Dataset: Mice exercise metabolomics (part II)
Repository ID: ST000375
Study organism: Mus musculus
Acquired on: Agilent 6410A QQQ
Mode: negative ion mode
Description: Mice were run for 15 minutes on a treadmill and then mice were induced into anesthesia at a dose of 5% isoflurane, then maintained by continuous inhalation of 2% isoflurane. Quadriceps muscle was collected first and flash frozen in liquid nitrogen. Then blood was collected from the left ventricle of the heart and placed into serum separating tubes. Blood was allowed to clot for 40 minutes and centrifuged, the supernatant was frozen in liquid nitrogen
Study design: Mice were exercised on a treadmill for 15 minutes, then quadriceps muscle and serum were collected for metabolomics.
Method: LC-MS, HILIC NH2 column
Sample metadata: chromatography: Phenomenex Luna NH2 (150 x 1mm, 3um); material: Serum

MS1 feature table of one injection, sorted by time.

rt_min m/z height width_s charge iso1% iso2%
11.13 632.860 2.3e3 19 - - -
11.13 255.107 1.8e3 33 - - -
11.13 592.913 1.6e3 13 - - -
11.13 580.894 1.4e3 5 - - -
11.13 560.889 1.3e3 17 - - -
11.14 426.934 4.4e3 76 - - -
11.14 576.901 2.1e3 13 - - -
11.16 314.968 2.3e3 73 - - -
11.16 576.911 2.2e3 13 - - -
11.16 494.910 2.0e3 47 - - -
11.16 662.899 1.8e3 22 - - -
11.16 592.935 1.8e3 28 - - -
11.16 192.996 1.5e3 24 - - -
11.18 778.983 1.7e3 14 - - -
11.18 584.853 1.4e3 11 - - -
11.18 470.861 1.3e3 13 - - -
11.19 696.961 2.8e3 11 - - -
11.19 329.985 2.3e3 41 - - -
11.21 306.938 3.5e3 92 - - -
11.21 716.890 1.6e3 13 - - -
11.21 646.862 1.4e3 15 - - -
11.21 199.014 1.4e3 15 - - -
11.21 542.926 1.3e3 16 - - -
11.23 680.936 3.4e3 10 - - -
11.23 714.944 2.7e3 12 - - -
11.23 404.885 1.3e3 60 - - -
11.23 518.871 1.3e3 8 - - -
11.24 286.899 1.5e3 9 - - -
11.26 224.934 2.2e3 101 - - -
11.26 696.982 2.2e3 21 - - -
11.26 172.957 2.0e3 47 - - -
11.26 516.864 1.8e3 31 - - -
11.26 696.885 1.7e3 21 - - -
11.26 102.956 1.6e3 80 - - -
11.26 154.944 1.6e3 44 - - -
11.26 179.056 1.5e3 17 - - -
11.28 232.924 2.3e3 9 - - -
11.28 428.929 1.9e3 72 - - -
11.28 528.898 1.7e3 29 - - -
11.28 199.018 1.3e3 14 - - -
11.29 247.983 1.7e3 66 - - -
11.29 346.927 1.7e3 74 - - -
11.29 556.858 1.5e3 5 - - -
11.29 648.876 1.4e3 4 - - -
11.29 508.850 1.4e3 41 - - -
11.31 516.949 4.9e3 69 - - -
11.31 552.942 2.2e3 13 - - -
11.31 420.934 1.9e3 30 - - -
11.31 232.959 1.7e3 4 - - -
11.31 662.896 1.6e3 6 - - -
11.33 492.905 3.8e3 71 - - -
11.33 550.860 2.4e3 52 - - -
11.33 149.044 2.1e3 23 - - -
11.33 720.914 1.7e3 6 - - -
11.34 604.823 2.9e3 24 - - -
11.34 604.314 2.8e3 25 1 41 -
11.34 532.895 2.3e3 54 - - -
11.34 436.960 1.5e3 28 - - -
11.34 258.847 1.4e3 31 - - -
11.36 598.863 2.4e3 43 - - -
11.36 615.304 1.5e3 25 2 103 -
11.36 494.989 1.3e3 4 - - -
11.38 248.977 3.0e3 37 - - -
11.38 474.938 2.7e3 61 - - -
11.38 470.855 1.7e3 9 - - -
11.38 502.935 1.6e3 26 - - -
11.38 762.955 1.4e3 18 - - -
11.39 638.943 2.2e3 18 - - -
11.39 622.815 1.7e3 9 - - -
11.39 157.122 1.7e3 119 - - -
11.41 516.860 2.3e3 34 - - -
11.41 238.883 2.1e3 16 - - -
11.41 368.895 1.7e3 15 - - -
11.41 354.864 1.3e3 20 - - -
11.43 434.947 5.5e3 79 - - -
11.43 378.240 5.0e3 10 1 24 -
11.43 468.858 2.0e3 70 - - -
11.43 402.889 1.8e3 84 - - -
11.44 540.908 2.1e3 66 - - -
11.44 460.242 1.8e3 9 - - -
11.44 330.904 1.6e3 33 - - -
11.44 638.848 1.3e3 5 - - -
11.46 180.926 2.3e3 29 - - -
11.46 155.044 1.8e3 23 - - -
11.48 564.869 1.3e3 24 - - -
11.49 286.892 2.1e3 14 - - -
11.51 410.901 3.7e3 82 - - -
11.51 376.905 1.4e3 29 - - -
11.51 704.914 1.3e3 13 - - -
11.54 264.926 1.6e3 78 - - -
11.54 552.859 1.3e3 15 - - -
11.56 326.087 2.1e3 10 - - -
11.56 386.856 1.9e3 75 - - -
11.56 388.855 1.4e3 67 - - -
11.58 420.931 1.4e3 22 - - -
11.59 967.000 2.0e3 136 - - -
11.59 152.938 1.8e3 116 - - -
11.59 348.069 1.5e3 10 - - -
11.59 552.939 1.4e3 9 - - -
11.61 376.225 2.1e3 11 - - -
11.63 165.040 5.2e3 20 - - -
11.63 248.898 1.9e3 28 - - -
11.63 470.859 1.5e3 29 - - -
11.66 412.904 1.9e3 20 - - -
11.68 344.931 4.2e3 92 - - -
11.68 256.926 1.4e3 77 - - -
11.69 450.892 2.4e3 75 - - -
11.69 320.891 1.5e3 27 - - -
11.69 296.920 1.3e3 17 - - -
11.71 247.983 1.7e3 25 - - -
11.73 328.900 3.8e3 75 - - -
11.73 622.751 2.0e3 5 - - -
11.73 330.901 1.8e3 45 - - -
11.73 788.671 1.3e3 23 - - -
11.74 458.906 2.3e3 33 - - -
11.74 492.818 2.0e3 49 - - -
11.74 816.711 1.9e3 29 - - -
11.74 474.855 1.5e3 53 - - -
11.76 310.934 4.0e3 44 - - -
11.76 368.892 2.8e3 40 - - -
11.76 482.870 1.8e3 27 - - -
11.76 412.899 1.5e3 7 - - -
11.76 664.740 1.4e3 55 - - -
11.78 392.935 3.7e3 65 - - -
11.78 416.898 1.9e3 33 - - -
11.78 652.787 1.7e3 31 - - -
11.78 508.773 1.7e3 19 - - -
11.78 834.680 1.6e3 34 - - -
11.78 1152.570 1.6e3 29 - - -
11.79 458.902 2.7e3 27 - - -
11.79 670.754 2.1e3 35 - - -
11.81 262.929 4.1e3 95 - - -
11.81 354.859 3.5e3 62 - - -
11.81 498.818 3.3e3 48 - - -
11.81 434.860 3.2e3 39 - - -
11.81 1046.605 2.4e3 27 - - -
11.81 579.441 2.1e3 14 1 35 -
11.81 1048.600 2.1e3 25 - - -
11.81 283.264 2.0e3 125 - - -
11.81 728.715 2.0e3 37 - - -
11.81 682.708 1.4e3 38 - - -
11.81 498.898 1.4e3 55 - - -
11.81 1154.558 1.3e3 10 - - -
11.83 506.831 3.9e3 40 - - -
11.83 376.906 2.9e3 41 - - -
11.83 460.821 2.5e3 46 - - -
11.83 710.747 2.1e3 35 - - -
11.83 718.759 2.0e3 34 - - -
11.83 574.746 1.9e3 67 - - -
11.83 566.781 1.8e3 19 - - -
11.83 768.706 1.5e3 35 - - -
11.83 528.739 1.3e3 30 - - -
11.86 516.786 4.2e3 52 - - -
11.86 518.782 2.5e3 63 - - -
11.86 394.851 2.4e3 51 - - -
11.86 240.881 2.3e3 21 - - -
11.86 540.823 1.9e3 32 - - -
11.86 624.749 1.7e3 53 - - -
11.86 730.709 1.6e3 35 - - -
11.86 836.674 1.4e3 27 - - -
11.88 304.856 5.5e3 82 - - -
11.88 410.821 4.9e3 74 - - -
11.88 164.978 3.6e3 57 - - -
11.88 546.824 2.6e3 33 - - -
11.88 776.719 1.6e3 31 - - -
11.89 392.854 5.1e3 60 - - -
11.89 556.781 3.1e3 48 - - -
11.89 440.860 2.8e3 50 - - -
11.89 604.787 2.7e3 34 - - -
11.89 930.688 1.7e3 31 - - -
11.89 500.818 1.7e3 39 - - -
11.89 350.208 1.3e3 10 - - -
11.91 458.826 5.6e3 55 - - -
11.91 564.791 3.1e3 49 - - -
11.91 426.851 1.7e3 48 - - -
11.93 176.983 5.8e3 140 - - -
11.93 255.232 4.5e3 168 - - -
11.93 662.744 2.1e3 48 - - -
11.93 460.814 2.1e3 8 - - -
11.93 606.783 1.3e3 13 - - -
11.94 824.723 2.5e3 32 - - -
11.94 264.923 1.4e3 8 - - -
11.96 612.795 4.0e3 39 - - -
11.96 412.819 3.4e3 65 - - -
11.96 576.743 2.3e3 59 - - -
11.96 258.848 1.9e3 30 - - -
11.98 547.772 3.9e3 17 2 55 -
11.98 288.888 2.5e3 66 - - -
11.98 526.738 1.5e3 72 - - -
11.99 510.769 1.8e3 62 - - -
11.99 616.735 1.4e3 57 - - -
11.99 1118.535 1.3e3 18 1 56 -
11.99 1096.555 1.3e3 20 1 54 -
12.01 334.896 5.1e3 59 - - -
12.01 452.811 2.4e3 61 - - -
12.01 171.075 1.3e3 21 - - -
12.04 180.927 4.9e3 88 - - -
12.04 450.814 3.6e3 62 - - -
12.04 404.804 2.1e3 77 - - -
12.04 182.923 1.8e3 37 - - -
12.06 344.849 4.1e3 77 - - -
12.06 558.772 3.2e3 42 - - -
12.08 468.780 2.6e3 69 - - -
12.08 470.776 2.4e3 61 - - -
12.08 508.773 1.8e3 47 - - -
12.09 362.815 2.3e3 78 - - -
12.09 614.740 1.5e3 50 - - -
12.09 528.737 1.4e3 10 - - -
12.11 561.486 3.0e3 32 - - -
12.11 474.940 1.5e3 30 - - -
12.13 189.040 3.9e3 30 - - -
12.18 560.476 2.8e3 26 - - -
12.18 213.085 2.4e3 27 - - -
12.19 578.487 2.3e3 41 - - -
12.19 410.892 1.5e3 10 - - -
12.21 529.424 2.0e3 27 1 41 -
12.21 566.774 1.5e3 18 - - -
12.23 529.430 1.9e3 10 1 43 -
12.24 577.481 5.6e3 42 - - -
12.24 576.471 4.5e3 31 - - -
12.26 156.958 1.7e3 48 - - -
12.26 422.771 1.5e3 36 - - -
12.26 251.060 1.3e3 28 - - -
12.26 280.977 1.3e3 15 - - -
12.28 227.101 2.9e3 27 - - -
12.29 198.965 2.8e3 79 - - -
12.29 346.846 2.4e3 45 - - -
12.31 203.057 5.0e3 30 1 9 39
12.31 185.090 1.8e3 33 - - -
12.33 248.972 3.4e3 43 - - -
12.33 306.854 3.4e3 77 - - -
12.33 167.079 2.0e3 27 - - -
12.33 267.093 1.8e3 32 - - -
12.34 240.882 2.7e3 70 - - -
12.34 364.813 2.4e3 78 - - -
12.34 402.808 2.3e3 60 - - -
12.39 193.036 4.5e3 4 - - -
12.39 604.790 1.4e3 11 - - -
12.41 297.243 2.3e3 19 2 37 -
12.41 551.464 2.2e3 21 1 43 -
12.43 462.764 1.3e3 78 - - -
12.44 549.452 4.3e3 18 1 46 -
12.44 198.892 4.0e3 98 - - -
12.44 531.440 1.7e3 23 - - -
12.44 392.931 1.3e3 9 - - -
12.46 617.475 4.6e3 19 1 44 -
12.46 571.440 1.9e3 33 - - -
12.46 675.428 1.4e3 22 - - -
12.48 304.934 1.9e3 10 - - -
12.53 501.395 3.6e3 24 1 33 -
12.53 555.441 3.3e3 26 - - -
12.53 579.492 3.1e3 26 1 36 -
12.53 460.808 1.5e3 18 - - -
12.54 346.847 2.2e3 27 - - -
12.54 637.442 1.3e3 12 1 50 -
12.56 131.084 4.7e3 9 - - -
12.56 204.972 4.3e3 30 - - -
12.56 296.236 2.6e3 17 - - -
12.58 258.848 3.4e3 66 - - -
12.58 182.924 1.8e3 33 - - -
12.58 556.443 1.4e3 25 - - -
12.59 615.460 5.0e3 17 1 52 -
12.59 200.891 2.7e3 14 - - -
12.59 547.436 1.9e3 24 1 50 -
12.59 156.959 1.8e3 26 - - -
12.59 422.772 1.5e3 40 - - -
12.59 420.775 1.3e3 46 - - -
12.61 258.851 3.0e3 7 - - -
12.61 609.471 1.5e3 18 1 53 -
12.61 298.841 1.4e3 35 - - -
12.61 673.416 1.3e3 15 1 57 -
12.63 569.476 2.0e3 9 - - -
12.63 296.844 1.6e3 45 - - -
12.63 154.944 1.6e3 54 - - -
12.63 422.768 1.4e3 7 - - -
12.64 181.009 4.6e3 30 - - -
12.64 589.450 2.1e3 41 1 49 -
12.64 545.421 1.9e3 19 1 41 -
12.64 565.448 1.7e3 44 - - -
12.64 127.002 1.6e3 27 - - -
12.66 567.463 4.1e3 14 1 34 -
12.68 521.421 5.0e3 18 1 40 -
12.69 69.011 1.8e3 9 - - -
12.69 523.430 1.8e3 20 - - -
12.71 473.364 3.5e3 27 1 43 -
12.71 268.944 3.5e3 10 - - -
12.71 414.990 3.0e3 9 - - -
12.71 247.038 2.6e3 15 - - -
12.71 328.900 2.1e3 26 - - -
12.71 416.988 1.4e3 9 - - -
12.73 226.977 4.6e3 9 - - -
12.73 400.993 4.4e3 7 - - -
12.73 294.965 4.2e3 12 - - -
12.73 379.014 3.9e3 8 1 16 -
12.73 519.405 3.6e3 37 1 33 -
12.73 96.021 3.3e3 9 - - -
12.73 249.025 2.6e3 10 - - -
12.73 505.423 2.0e3 16 1 33 -
12.73 306.915 1.7e3 10 - - -
12.73 458.950 1.3e3 5 - - -
12.73 295.228 1.3e3 15 - - -
12.74 270.944 3.5e3 26 - - -
12.74 166.013 2.8e3 13 - - -
12.74 286.966 2.3e3 4 - - -
12.74 308.934 1.6e3 11 - - -
12.74 326.904 1.6e3 8 - - -
12.74 282.939 1.3e3 12 - - -
12.74 186.989 1.3e3 8 - - -
12.76 250.979 1.9e3 10 - - -
12.76 561.416 1.4e3 18 1 45 -
12.78 503.410 2.9e3 32 1 40 -
12.78 310.935 1.4e3 13 - - -
12.79 495.405 6.0e3 14 1 37 -
12.79 182.032 4.6e3 15 - - -
12.79 139.026 1.8e3 17 - - -
12.81 157.124 1.7e3 45 - - -
12.83 154.012 4.8e3 11 - - -
12.83 211.970 1.8e3 10 - - -
12.84 517.391 3.6e3 27 1 41 -
12.86 256.851 3.2e3 74 - - -
12.86 362.819 1.9e3 8 - - -
12.86 288.890 1.8e3 21 - - -
12.88 238.885 4.0e3 88 - - -
12.88 200.889 2.7e3 92 - - -
12.88 300.016 2.0e3 9 - - -
12.88 286.970 1.8e3 10 - - -
12.88 470.778 1.6e3 18 - - -
12.88 516.789 1.6e3 16 - - -
12.91 182.924 1.6e3 19 - - -
12.93 207.071 3.1e3 26 - - -
12.93 164.980 2.3e3 18 - - -
12.93 119.035 1.9e3 56 - - -
12.94 228.934 5.2e3 17 - - -
12.94 259.131 1.3e3 18 - - -
12.96 491.375 4.0e3 15 - - -
12.96 172.959 2.1e3 31 - - -
12.96 300.018 1.9e3 9 - - -
12.96 477.393 1.6e3 25 1 37 -
12.96 515.375 1.6e3 27 - - -
12.98 493.390 5.2e3 20 1 35 -
12.99 511.400 2.6e3 17 1 34 -
12.99 543.879 1.3e3 12 - - -
13.01 227.985 4.9e3 11 - - -
13.01 206.003 3.8e3 11 - - -
13.01 265.980 3.3e3 12 - - -
13.01 437.916 2.4e3 12 - - -
13.01 475.380 2.3e3 32 1 38 -
13.01 323.940 1.4e3 13 - - -
13.01 267.977 1.3e3 11 - - -
13.03 315.082 5.7e3 8 - - -
13.03 337.064 4.7e3 8 1 14 -
13.03 250.032 3.9e3 11 - - -
13.03 417.003 3.5e3 8 1 17 38
13.03 313.986 3.2e3 11 - - -
13.03 371.944 2.5e3 12 - - -
13.03 389.910 2.3e3 12 - - -
13.03 474.960 2.0e3 8 - - -
13.03 228.047 1.9e3 12 - - -
13.03 492.378 1.6e3 22 - - -
13.03 429.902 1.4e3 13 - - -
13.03 495.875 1.4e3 14 - - -
13.04 331.952 4.0e3 11 1 11 38
13.04 285.943 2.3e3 11 - - -
13.04 477.908 1.5e3 12 - - -
13.06 283.946 3.1e3 12 - - -
13.06 379.959 2.4e3 12 - - -
13.06 247.042 2.2e3 17 - - -
13.06 520.411 1.3e3 29 - - -
13.08 805.985 4.1e3 167 - - -
13.08 982.017 2.4e3 82 - - -
13.09 443.317 1.4e3 6 - - -
13.11 134.897 1.6e3 36 - - -
13.11 559.398 1.4e3 12 1 45 -
13.14 509.385 1.4e3 15 - - -
13.16 539.433 4.1e3 15 - - -
13.16 453.401 1.3e3 8 - - -
13.18 463.355 2.4e3 13 - - -
13.19 448.357 2.9e3 5 - - -
13.19 450.816 1.8e3 27 - - -
13.19 412.824 1.6e3 4 - - -
13.19 469.348 1.5e3 9 - - -
13.21 451.379 2.9e3 8 - - -
13.21 354.860 1.8e3 29 - - -
13.23 449.366 6.0e3 11 1 27 -
13.23 805.986 3.5e3 140 - - -
13.23 978.978 3.2e3 137 - - -
13.23 306.860 2.8e3 7 - - -
13.23 300.018 2.1e3 12 - - -
13.23 204.971 2.0e3 22 - - -
13.24 352.864 4.5e3 26 - - -
13.24 465.363 3.1e3 8 - - -
13.24 392.856 2.5e3 24 - - -
13.24 246.978 2.3e3 20 - - -
13.24 164.980 2.2e3 47 - - -
13.24 134.898 1.7e3 19 - - -
13.24 154.948 1.7e3 40 - - -
13.24 468.781 1.4e3 32 - - -
13.26 286.894 4.7e3 30 - - -
13.26 176.985 3.0e3 54 1 21 -
13.26 247.045 1.7e3 11 - - -
